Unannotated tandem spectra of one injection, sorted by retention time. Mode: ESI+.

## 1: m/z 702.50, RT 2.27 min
702.4960 (10000)
64.3666 (192)

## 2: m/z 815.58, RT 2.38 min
815.5810 (10000)
814.5777 (9482)

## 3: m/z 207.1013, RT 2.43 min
176.0829 (10000)
207.1013 (2598)
177.0880 (1079)
161.0595 (1051)
192.0778 (845)
175.0752 (562)
151.0752 (490)
147.0802 (330)
177.0546 (326)
133.0647 (323)

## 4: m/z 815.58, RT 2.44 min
815.5796 (10000)
607.9807 (94)
586.5355 (84)
652.3890 (80)
257.1662 (68)
257.3216 (68)
64.0943 (66)
305.8661 (61)

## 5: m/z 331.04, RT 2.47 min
299.0184 (10000)
331.0446 (6802)
316.0211 (5215)
271.0235 (1543)
300.0226 (1078)
137.0597 (584)
151.0753 (535)
317.0252 (394)
114.0915 (384)
227.1064 (347)
253.0129 (204)

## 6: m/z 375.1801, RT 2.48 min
177.0909 (10000)
193.0859 (4707)
114.0916 (3760)
167.0702 (1667)
195.1015 (1091)
161.0599 (1088)
151.0749 (884)
133.0645 (636)
137.0599 (574)
178.0943 (453)
96.0811 (384)
175.0753 (378)
194.0895 (327)
228.1598 (308)
151.0394 (288)

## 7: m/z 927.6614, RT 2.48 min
927.6610 (10000)
64.5386 (244)

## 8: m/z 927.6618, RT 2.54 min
927.6619 (10000)
64.5389 (335)

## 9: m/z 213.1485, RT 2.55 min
97.0651 (10000)
71.0497 (6763)
97.1015 (6519)
125.0961 (4973)
213.1479 (4258)
83.0860 (2891)
195.1377 (2854)
107.0858 (2128)
67.0548 (2117)
55.0549 (1990)
81.0703 (1957)
109.1014 (1544)
93.0702 (1350)
95.0860 (962)
87.0445 (945)
79.0547 (936)
88.0761 (922)
177.1273 (793)
69.0705 (758)
135.0804 (711)
135.1170 (671)
85.0652 (616)
69.0341 (604)
55.0185 (578)
159.1170 (569)
133.1010 (550)
121.1014 (501)
149.1326 (478)

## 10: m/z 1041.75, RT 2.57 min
1041.7480 (10000)
1040.7456 (8213)

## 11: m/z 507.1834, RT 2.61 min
507.1828 (10000)
355.0626 (3940)
114.0913 (1118)
356.0642 (398)
153.0182 (369)
228.1588 (118)
133.1013 (98)
193.1202 (82)

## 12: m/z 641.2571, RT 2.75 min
189.0519 (10000)
444.1746 (3320)
190.0590 (1295)
205.0467 (1287)
429.1514 (1276)
153.0181 (1083)
114.0914 (917)
641.2568 (906)
445.1794 (494)
443.1674 (294)
228.1588 (262)
95.0857 (227)
111.0417 (224)
81.0702 (218)
356.1217 (202)

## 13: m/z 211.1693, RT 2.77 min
109.1014 (10000)
81.0340 (9658)
137.0960 (9375)
83.0496 (7393)
83.0859 (6099)
135.1167 (5903)
119.0857 (5835)
81.0703 (5317)
95.0859 (5161)
123.0805 (5078)
167.0701 (5039)
133.1011 (4812)
93.0702 (4053)
175.1480 (4050)
55.0549 (4031)
95.0495 (3894)
111.0806 (3889)
107.0858 (3748)
79.0547 (3320)
121.1012 (3291)
57.0342 (3235)
69.0704 (3064)
105.0701 (2988)
147.1166 (2979)
91.0546 (2751)
67.0548 (2744)
109.0650 (2527)
193.1586 (2471)

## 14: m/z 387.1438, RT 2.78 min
137.0597 (10000)
181.0493 (2717)
191.0702 (2490)
151.0389 (1686)
114.0915 (1530)
167.0701 (1199)
131.0491 (754)
163.0752 (649)
173.0596 (615)
138.0629 (437)
143.0491 (276)
205.0854 (255)
148.0517 (221)
357.1331 (219)
103.0548 (216)
175.0753 (215)
235.0969 (207)

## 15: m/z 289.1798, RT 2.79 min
233.1170 (10000)
159.0804 (5342)
289.1794 (5161)
109.0651 (4346)
147.0804 (3726)
81.0703 (3071)
229.1585 (2776)
145.1012 (2749)
173.0959 (2712)
107.0858 (2627)
271.1692 (2593)
135.0804 (2455)
119.0856 (2368)
161.0959 (2365)
95.0859 (2310)
137.0597 (1886)
121.1012 (1803)
109.1015 (1799)
93.0703 (1787)
57.0706 (1781)
215.1064 (1750)
67.0548 (1733)
131.0854 (1721)
69.0704 (1703)
57.0342 (1693)
105.0700 (1545)
203.1068 (1499)
159.1164 (1449)

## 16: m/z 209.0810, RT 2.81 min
149.0596 (10000)
121.0648 (7939)
106.0416 (6665)
177.0544 (3447)
93.0338 (3264)
125.0597 (2487)
93.0702 (2200)
91.0546 (2178)
153.0909 (2128)
203.9383 (1951)
103.0545 (1865)
185.9640 (1642)
186.9272 (1630)
181.0859 (1392)
95.0495 (1331)
64.0620 (1295)
75.0445 (1215)
209.0802 (1157)
107.0857 (1153)
134.9193 (1152)
55.0185 (1091)
81.0702 (962)
168.9168 (926)
97.0651 (920)
167.9535 (893)
191.0702 (886)
64.0582 (883)
79.0546 (878)

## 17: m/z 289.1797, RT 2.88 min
233.1169 (10000)
289.1794 (5850)
159.0802 (5122)
109.0650 (4165)
147.0803 (3672)
173.0957 (3557)
81.0703 (3533)
119.0856 (3386)
229.1584 (3232)
271.1686 (3164)
135.0803 (2947)
57.0342 (2908)
145.1011 (2664)
95.0858 (2273)
107.0858 (2239)
131.0854 (2046)
215.1064 (2006)
93.0703 (2004)
161.0960 (1986)
57.0706 (1959)
137.0598 (1920)
203.1062 (1896)
211.1479 (1819)
171.1161 (1813)
191.1067 (1813)
189.0913 (1788)
187.1116 (1781)
121.0649 (1779)

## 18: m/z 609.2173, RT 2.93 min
412.1397 (10000)
394.1298 (3301)
397.1169 (3167)
382.1295 (2654)
114.0890 (1908)
609.2148 (1693)
413.1436 (1566)
379.1064 (1214)
383.1375 (1072)
177.0501 (827)
363.1115 (724)
411.1306 (662)
367.1069 (651)
381.1208 (533)
395.1330 (524)
228.1545 (457)
425.1470 (402)
364.1190 (395)
184.1654 (374)
153.0147 (373)
189.0476 (312)
209.1597 (312)
398.1207 (302)
322.2413 (299)
365.1270 (241)
145.0250 (239)
175.0323 (237)
579.2014 (215)

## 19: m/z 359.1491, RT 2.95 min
253.0858 (10000)
313.1067 (9224)
313.1431 (5728)
327.1225 (4946)
121.0286 (4639)
283.0968 (3958)
253.1220 (3923)
299.1278 (3806)
240.0780 (3740)
281.1169 (3022)
181.0499 (2952)
300.0987 (2646)
284.1030 (2505)
309.1120 (2302)
237.0903 (2028)
254.0921 (1968)
331.1533 (1854)
281.0809 (1781)
153.0548 (1770)
238.0988 (1742)
267.0996 (1691)
266.0928 (1683)
255.1015 (1624)
125.0602 (1534)
298.1194 (1425)
249.0914 (1320)
314.1098 (1312)
221.0968 (1304)

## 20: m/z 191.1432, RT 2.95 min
191.1429 (10000)
135.0804 (8052)
109.1014 (8042)
173.1324 (5371)
131.0856 (3772)
107.0858 (3118)
121.1014 (2474)
133.1012 (2166)
109.0651 (1996)
71.0497 (1534)
105.0701 (1448)
147.1168 (1428)
149.0961 (1343)
123.0805 (1261)
95.0860 (1145)
149.1325 (1128)
145.1011 (1097)
95.0495 (1074)
67.0548 (863)
85.0653 (750)
93.0703 (713)
119.0857 (698)
81.0703 (682)
158.1089 (660)
61.0113 (651)
69.0704 (642)
97.0650 (629)
121.0649 (612)

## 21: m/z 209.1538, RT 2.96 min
109.0651 (10000)
135.0805 (2115)
191.1429 (2107)
123.0806 (1132)
173.1323 (684)
109.1014 (681)
95.0859 (589)
110.0683 (575)
151.1118 (571)
209.1533 (536)
57.0706 (524)
107.0858 (517)
153.0909 (453)
131.0856 (439)
133.1012 (387)
149.0597 (374)
149.1325 (340)
121.0649 (302)
93.0703 (296)
149.0961 (291)
83.0496 (286)
121.1014 (281)
186.9277 (281)
95.0495 (279)
81.0703 (249)
71.0497 (211)
185.9644 (201)
192.1464 (201)

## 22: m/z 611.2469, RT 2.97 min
189.0520 (10000)
203.0677 (4185)
414.1641 (3955)
217.0833 (3770)
413.1564 (1699)
399.1407 (1209)
611.2429 (1107)
114.0915 (1091)
415.1718 (758)
204.0745 (745)
64.0408 (655)
177.0545 (559)
383.1448 (497)
190.0558 (461)
233.0780 (363)
272.0629 (324)
271.0598 (305)
153.0180 (295)
385.1606 (251)
218.0869 (242)
209.1649 (241)
369.1304 (228)
228.1591 (218)
137.0595 (214)
145.0286 (214)

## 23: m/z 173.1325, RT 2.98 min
173.1324 (10000)
131.0856 (7715)
145.1012 (1772)
158.1089 (1547)
132.0890 (469)
119.0855 (450)
117.0700 (434)
105.0701 (371)
144.0935 (305)
145.0649 (274)
81.0704 (202)
111.0442 (187)
91.0547 (175)
143.0852 (156)

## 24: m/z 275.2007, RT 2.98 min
133.1012 (10000)
275.2003 (9370)
119.0857 (9253)
105.0701 (8789)
147.1168 (7773)
81.0704 (4976)
91.0546 (4580)
95.0859 (4250)
93.0703 (4233)
107.0858 (4065)
145.1010 (3328)
67.0548 (3115)
131.0854 (2881)
159.1169 (2732)
121.1013 (2715)
79.0548 (2708)
69.0705 (2478)
135.0804 (2363)
161.1327 (2170)
107.0494 (2085)
135.1166 (1844)
109.1012 (1842)
55.0549 (1833)
83.0860 (1692)
131.0490 (1638)
173.1325 (1631)
149.0962 (1533)
109.0650 (1464)

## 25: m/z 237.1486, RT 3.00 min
237.1483 (10000)
159.1167 (5752)
181.0858 (4167)
219.1378 (2244)
163.0753 (2123)
177.1274 (1951)
137.0596 (1500)
121.0648 (1375)
81.0704 (1356)
135.0805 (1283)
109.0651 (1207)
93.0703 (1119)
139.0754 (984)
107.0858 (851)
119.0856 (845)
99.0444 (792)
173.1324 (791)
95.0858 (771)
131.0855 (753)
135.1167 (709)
213.9228 (682)
133.1011 (660)
83.0496 (648)
121.1012 (626)
161.0956 (603)
160.1203 (559)
55.9351 (556)
201.1266 (545)

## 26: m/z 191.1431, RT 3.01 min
191.1429 (10000)
173.1324 (5444)
135.0804 (5259)
109.1015 (4314)
121.1013 (4038)
107.0858 (3877)
131.0855 (3491)
133.1012 (3301)
147.1168 (2681)
149.1326 (2637)
61.0113 (2009)
150.9509 (1923)
136.0887 (1838)
145.1011 (1669)
95.0859 (1659)
105.0701 (1625)
71.0497 (1509)
109.0651 (1405)
93.0702 (1279)
149.0960 (1230)
63.9277 (1128)
119.0857 (1070)
123.0805 (1027)
146.9458 (984)
81.0703 (976)
69.0705 (887)
97.0652 (878)
135.1166 (843)

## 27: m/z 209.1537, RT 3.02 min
109.1014 (10000)
95.0859 (9619)
107.0858 (8940)
93.0703 (8823)
135.1168 (6777)
81.0704 (5640)
79.0547 (5366)
145.1012 (5234)
123.1169 (4407)
163.1116 (3528)
121.1013 (3472)
109.0650 (3369)
67.0548 (3347)
133.1011 (3245)
121.0648 (3223)
69.0704 (3203)
149.1325 (2935)
191.1429 (2576)
83.0859 (2559)
149.0595 (2537)
55.0549 (2345)
209.1527 (2302)
117.0700 (2179)
173.1323 (2151)
151.1119 (2025)
135.0805 (1995)
95.0495 (1833)
163.1478 (1766)

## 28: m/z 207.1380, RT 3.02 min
137.0961 (10000)
71.0497 (7007)
163.1115 (3911)
149.0961 (3347)
109.0650 (2920)
123.0805 (2803)
207.1375 (2634)
121.1011 (2590)
121.0648 (2346)
69.0341 (2184)
184.9693 (2000)
147.1167 (1982)
165.1274 (1941)
119.0857 (1937)
105.0703 (1652)
95.0857 (1478)
107.0857 (1467)
161.1324 (1443)
133.0649 (1415)
93.0703 (1357)
81.0703 (1292)
109.1012 (1276)
151.0749 (1093)
189.1277 (1088)
179.0705 (1086)
133.1007 (1039)
95.0495 (1025)
91.0547 (1003)

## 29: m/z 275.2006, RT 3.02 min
133.1012 (10000)
105.0702 (8979)
119.0857 (7568)
275.2002 (7529)
81.0704 (6782)
147.1168 (6343)
93.0702 (5112)
91.0546 (4937)
107.0858 (4463)
67.0548 (4443)
95.0859 (4126)
79.0547 (3352)
145.1011 (3235)
69.0704 (2893)
121.1013 (2727)
131.0857 (2678)
107.0494 (2483)
159.1167 (2460)
55.0549 (2451)
109.1015 (2229)
161.1324 (2130)
109.0650 (2109)
134.1045 (2097)
135.0804 (1985)
83.0861 (1924)
135.1167 (1917)
57.0342 (1891)
148.1201 (1831)

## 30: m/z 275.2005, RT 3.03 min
133.1012 (10000)
275.2001 (9878)
119.0856 (8706)
105.0702 (8506)
147.1167 (6851)
81.0704 (5205)
91.0546 (4148)
93.0702 (3750)
107.0857 (3518)
95.0859 (3508)
145.1012 (3147)
69.0704 (2725)
67.0548 (2710)
159.1165 (2625)
131.0855 (2434)
121.1013 (2339)
161.1323 (2273)
79.0547 (2189)
55.0549 (1959)
107.0493 (1853)
109.1013 (1831)
135.1167 (1632)
149.0957 (1608)
257.1898 (1440)
135.0806 (1429)
83.0861 (1389)
109.0649 (1359)
123.0807 (1245)

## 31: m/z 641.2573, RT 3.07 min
233.0782 (10000)
413.1566 (9575)
189.0520 (6167)
247.0938 (6118)
234.0856 (4783)
399.1407 (3235)
444.1752 (2360)
114.0914 (1946)
429.1508 (1737)
414.1618 (1232)
153.0182 (1104)
216.0754 (722)
177.0544 (684)
641.2552 (572)
209.1646 (535)
445.1781 (515)
235.0904 (482)
228.1594 (482)
400.1438 (480)
202.0605 (461)
232.0694 (420)
443.1644 (249)
415.1742 (248)
322.2498 (246)
248.0975 (235)
203.0674 (232)
96.0808 (213)
219.0636 (212)

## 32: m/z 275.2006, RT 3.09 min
275.2001 (10000)
133.1011 (8555)
147.1167 (7202)
105.0701 (7085)
119.0856 (6611)
91.0546 (3811)
81.0704 (3018)
161.1324 (2661)
93.0702 (2507)
95.0858 (2476)
107.0858 (2452)
159.1167 (2366)
131.0856 (2155)
145.1013 (2078)
69.0704 (1902)
67.0548 (1860)
121.1014 (1681)
79.0547 (1664)
55.0549 (1625)
83.0860 (1533)
131.0492 (1527)
109.1015 (1356)
81.0339 (1316)
173.1323 (1183)
149.0959 (1173)
257.1899 (928)
109.0649 (926)
117.0703 (905)

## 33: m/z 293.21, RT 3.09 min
131.0492 (10000)
81.0704 (1952)
95.0859 (1533)
107.0859 (1531)
275.2000 (1392)
93.0704 (1246)
119.0856 (1217)
67.0549 (1196)
105.0702 (1183)
121.1013 (1180)
133.1010 (1091)
95.0495 (1000)
81.0339 (999)
147.1160 (921)
79.0547 (871)
69.0705 (860)
149.0959 (857)
109.1016 (853)
109.0651 (810)
69.0341 (795)
91.0544 (749)
103.0542 (737)
55.0550 (728)
125.0961 (725)
97.1016 (723)
159.1167 (716)
135.1164 (701)
85.0288 (667)

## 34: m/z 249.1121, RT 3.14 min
175.0752 (10000)
171.0803 (4302)
143.0856 (3794)
203.1069 (1595)
107.0493 (1555)
105.0701 (1233)
176.0784 (926)
177.0913 (883)
91.0545 (823)
188.9252 (682)
95.0859 (677)
153.0696 (606)
79.0549 (595)
172.0825 (552)
93.0705 (538)
109.1013 (538)
170.9140 (516)
121.0648 (497)
67.0547 (467)
185.0957 (459)
117.0699 (458)
128.0621 (445)
188.0831 (395)
81.0701 (393)
107.0857 (385)
119.0857 (382)
105.0337 (328)
115.0388 (324)

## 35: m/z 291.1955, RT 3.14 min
291.1945 (10000)
81.0703 (9370)
135.0805 (9014)
119.0855 (8276)
149.0961 (7388)
107.0858 (6021)
79.0547 (5674)
93.0704 (5601)
105.0702 (5464)
95.0859 (5273)
107.0492 (5137)
91.0547 (4814)
69.0704 (4646)
145.1012 (4558)
147.0801 (4556)
131.0853 (4553)
67.0547 (4526)
161.0965 (4419)
109.0650 (4343)
121.1012 (4304)
55.0549 (4229)
121.0649 (3928)
117.0702 (3845)
133.1014 (3601)
273.1851 (3455)
83.0859 (3406)
81.0338 (3296)
83.0498 (3169)

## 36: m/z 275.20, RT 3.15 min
133.1011 (10000)
275.2000 (9321)
105.0701 (8945)
119.0856 (8281)
147.1167 (6836)
81.0703 (5249)
91.0546 (4331)
93.0703 (4124)
107.0858 (3835)
145.1010 (3687)
95.0858 (3621)
67.0548 (3420)
131.0854 (2659)
69.0704 (2571)
79.0547 (2512)
159.1165 (2444)
121.1013 (2350)
55.0549 (2229)
109.1013 (2185)
83.0860 (1796)
135.0803 (1586)
135.1167 (1536)
107.0494 (1532)
161.1319 (1495)
149.0959 (1414)
173.1321 (1389)
163.1114 (1334)
109.0650 (1290)

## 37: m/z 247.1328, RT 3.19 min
247.1326 (10000)
201.1272 (4285)
177.0908 (1322)
186.9275 (1161)
176.0829 (830)
159.0806 (804)
131.0855 (685)
168.9169 (637)
81.0704 (599)
149.0594 (506)
151.0754 (489)
202.1301 (460)
189.0909 (444)
93.0703 (431)
107.0857 (398)
229.1210 (387)
121.1013 (385)
95.0860 (385)
173.1319 (378)
145.1013 (375)
119.0856 (346)
67.0548 (341)
109.1013 (307)
135.1167 (302)
159.1164 (280)
203.1064 (275)
135.0805 (259)
161.0966 (254)

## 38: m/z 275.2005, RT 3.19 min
133.1012 (10000)
119.0857 (8960)
105.0701 (8750)
275.2002 (7993)
81.0704 (7153)
147.1167 (6885)
91.0546 (5337)
107.0858 (5005)
93.0702 (4946)
95.0859 (4700)
67.0548 (4580)
79.0547 (3755)
145.1011 (3584)
69.0705 (3430)
121.1012 (3308)
131.0856 (3110)
159.1167 (3047)
107.0493 (2981)
55.0549 (2930)
109.1014 (2520)
109.0650 (2196)
135.0805 (2188)
83.0860 (2164)
135.1168 (2140)
134.1044 (2078)
123.0806 (2065)
106.0735 (1927)
149.0960 (1918)

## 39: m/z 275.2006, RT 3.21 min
275.2003 (10000)
133.1012 (8823)
119.0857 (7373)
105.0702 (7207)
147.1167 (6479)
81.0703 (6343)
91.0546 (4084)
107.0858 (4072)
67.0548 (3701)
93.0703 (3577)
95.0859 (3477)
145.1011 (3381)
79.0548 (2952)
121.1013 (2683)
107.0494 (2573)
131.0856 (2463)
135.1169 (2323)
69.0705 (2173)
55.0550 (2131)
109.1015 (2090)
159.1167 (1971)
149.0959 (1869)
109.0649 (1849)
83.0860 (1805)
57.0342 (1803)
123.0806 (1796)
135.0804 (1731)
161.1325 (1599)

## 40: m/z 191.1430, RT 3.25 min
191.1430 (10000)
107.0858 (9873)
109.1014 (9614)
121.1013 (8403)
173.1324 (6836)
131.0856 (5566)
71.0497 (4836)
133.1012 (4756)
147.1167 (3860)
105.0702 (3306)
135.0805 (3127)
149.1324 (2844)
85.0652 (2537)
123.0806 (2236)
67.0549 (2051)
145.1012 (1823)
119.0858 (1677)
97.0651 (1595)
93.0703 (1569)
95.0858 (1542)
81.0703 (1332)
149.0961 (1219)
121.0650 (1177)
91.0547 (1074)
158.1087 (959)
109.0649 (905)
61.0113 (854)
69.0705 (853)

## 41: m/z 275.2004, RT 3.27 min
275.2004 (10000)
133.1013 (8906)
105.0702 (8354)
119.0857 (8008)
147.1168 (7388)
81.0704 (4263)
91.0546 (4185)
107.0858 (3567)
145.1012 (3508)
93.0703 (3464)
95.0859 (3408)
202.0860 (2876)
131.0855 (2808)
67.0548 (2744)
69.0705 (2627)
121.1013 (2522)
79.0548 (2472)
159.1169 (2365)
161.1325 (2056)
55.0550 (1964)
135.1167 (1957)
83.0861 (1853)
109.1015 (1851)
230.1172 (1550)
257.1905 (1538)
149.0960 (1478)
173.1326 (1399)
163.1117 (1373)

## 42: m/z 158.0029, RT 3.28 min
125.0026 (10000)
106.9923 (9204)
128.9508 (3328)
97.0079 (3049)
55.9351 (2583)
78.9975 (1732)
135.9453 (1661)
116.0054 (1548)
107.0000 (1406)
146.9612 (1016)
115.9642 (993)
117.9597 (638)
90.9481 (611)
107.9507 (548)
153.9557 (490)
88.9688 (451)
72.9377 (425)
74.9380 (421)
114.9716 (327)
125.9609 (309)
131.0855 (302)
117.9350 (278)
61.0112 (233)
73.9454 (215)
89.9403 (208)
76.9335 (206)

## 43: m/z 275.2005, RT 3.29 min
133.1012 (10000)
105.0701 (8911)
275.2003 (7822)
119.0857 (7554)
147.1167 (7407)
81.0703 (5303)
91.0546 (4817)
107.0858 (4265)
95.0859 (3872)
93.0703 (3765)
67.0548 (3560)
145.1011 (3083)
79.0547 (2820)
69.0705 (2581)
131.0856 (2539)
121.1013 (2429)
159.1167 (2382)
134.1045 (2371)
55.0550 (2253)
149.0961 (2220)
161.1324 (2067)
109.1013 (1941)
83.0860 (1907)
148.1200 (1691)
135.1169 (1581)
106.0735 (1438)
109.0650 (1377)
120.0890 (1351)

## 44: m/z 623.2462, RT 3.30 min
412.1485 (10000)
382.1384 (3750)
153.0179 (3330)
394.1386 (3247)
397.1249 (3132)
623.2443 (2776)
189.0518 (1937)
425.1574 (1765)
114.0913 (1637)
383.1447 (1534)
413.1536 (1495)
379.1148 (1444)
411.1413 (1225)
381.1315 (1098)
395.1430 (842)
271.0592 (828)
380.1230 (551)
95.0859 (454)
426.1591 (426)
69.0706 (415)
363.1190 (412)
109.1012 (408)
217.0836 (349)
203.0681 (344)
367.1119 (340)
105.0703 (331)
93.0702 (328)
593.2320 (321)

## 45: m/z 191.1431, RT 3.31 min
135.0805 (10000)
191.1430 (5063)
173.1325 (2649)
107.0859 (2185)
121.1013 (1770)
131.0856 (1510)
133.1012 (1434)
109.1015 (1078)
95.0859 (1048)
95.0496 (967)
147.1167 (913)
149.1324 (782)
149.0961 (769)
105.0702 (706)
145.1011 (678)
71.0498 (640)
93.0703 (639)
135.1166 (604)
123.0806 (580)
61.0114 (569)
136.0838 (552)
109.0651 (548)
150.9509 (536)
81.0704 (534)
97.0651 (508)
69.0705 (446)
121.0650 (426)
85.0653 (391)

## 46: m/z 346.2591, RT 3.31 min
114.0916 (10000)
109.1014 (9375)
173.1173 (9224)
155.1065 (6885)
107.0858 (5127)
67.0549 (4819)
69.0704 (3499)
95.0860 (3408)
81.0703 (3303)
125.0962 (3191)
97.1015 (2539)
105.0701 (2427)
133.1011 (2363)
93.0701 (2294)
79.0548 (2101)
121.1012 (1287)
91.0546 (1233)
147.1170 (1168)
145.1012 (1111)
55.0550 (1103)
119.0859 (1029)
131.0852 (939)
83.0862 (871)
135.1166 (862)
135.0805 (828)
209.1657 (768)
163.1127 (748)
110.1053 (736)

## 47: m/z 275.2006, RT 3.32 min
133.1013 (10000)
275.2006 (8569)
105.0702 (7075)
119.0858 (6206)
147.1169 (5874)
91.0547 (4292)
81.0704 (4043)
107.0859 (3528)
93.0703 (3167)
95.0859 (2913)
145.1013 (2861)
67.0549 (2673)
159.1169 (2301)
131.0855 (2267)
79.0548 (2251)
121.1015 (2162)
69.0705 (2037)
55.0550 (1903)
163.1120 (1842)
161.1325 (1704)
83.0861 (1698)
109.1016 (1669)
149.0962 (1599)
257.1896 (1318)
135.1169 (1154)
173.1326 (1064)
117.0702 (977)
109.0651 (942)

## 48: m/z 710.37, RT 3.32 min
267.0676 (10000)
347.1302 (4575)
245.0470 (3958)
285.0782 (3020)
365.1407 (2128)
271.0625 (917)
266.0579 (787)
257.0833 (737)
284.0698 (648)
259.0631 (645)
295.0619 (569)
268.0704 (484)
229.0521 (460)
227.0361 (448)
241.0508 (390)
348.1352 (387)
265.0738 (378)
329.1190 (368)
296.0695 (351)
55.9350 (293)
313.0733 (255)
238.0644 (251)
346.1288 (236)
383.1524 (235)
330.1274 (226)
253.0519 (218)
239.0717 (209)

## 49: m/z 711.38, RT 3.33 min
267.0677 (10000)
347.1304 (3718)
245.0471 (3467)
285.0783 (2839)
365.1413 (1682)
268.0703 (1307)
348.1340 (835)
257.0831 (777)
271.0624 (717)
259.0627 (648)
229.0521 (544)
266.0578 (432)
241.0518 (391)
286.0811 (387)
366.1428 (367)
246.0499 (350)
227.0362 (335)
295.0622 (331)
329.1187 (316)
296.0696 (296)
297.0767 (289)
55.9350 (288)
284.0702 (288)
239.0729 (211)
249.0566 (202)

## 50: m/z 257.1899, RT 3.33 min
145.1013 (10000)
257.1899 (5547)
131.0857 (5020)
159.1169 (3831)
239.1797 (2747)
171.1170 (2620)
157.1014 (2273)
143.0857 (2260)
67.0549 (2250)
81.0704 (2247)
197.1325 (2230)
183.1170 (2081)
95.0860 (1831)
117.0702 (1829)
173.1328 (1665)
134.9563 (1660)
169.1012 (1580)
129.0700 (1299)
119.0858 (1296)
133.1014 (1223)
150.9511 (1219)
109.1014 (1047)
187.1116 (1009)
105.0703 (989)
93.0704 (973)
55.0550 (956)
175.1117 (932)
146.1046 (921)

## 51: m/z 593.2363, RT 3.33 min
412.1493 (10000)
397.1263 (2949)
394.1397 (2888)
382.1388 (2754)
593.2331 (1606)
413.1533 (1235)
383.1460 (1028)
379.1153 (1002)
411.1417 (742)
381.1299 (726)
363.1212 (645)
114.0915 (634)
425.1569 (587)
367.1150 (583)
267.0670 (561)
395.1447 (288)
153.0184 (279)
563.2252 (220)
380.1187 (211)
398.1271 (203)

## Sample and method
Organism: Euphorbiaceae
MS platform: Q-Exactive Plus
Preparation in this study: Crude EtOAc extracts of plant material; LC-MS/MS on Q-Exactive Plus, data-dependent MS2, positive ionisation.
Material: plant crude extract
Setting: New Caledonia
Extract: ethyl acetate
Method: Q-Exactive Plus, ddMS2, positive mode
Title: New Caledonian Euphorbiaceae part2
MassIVE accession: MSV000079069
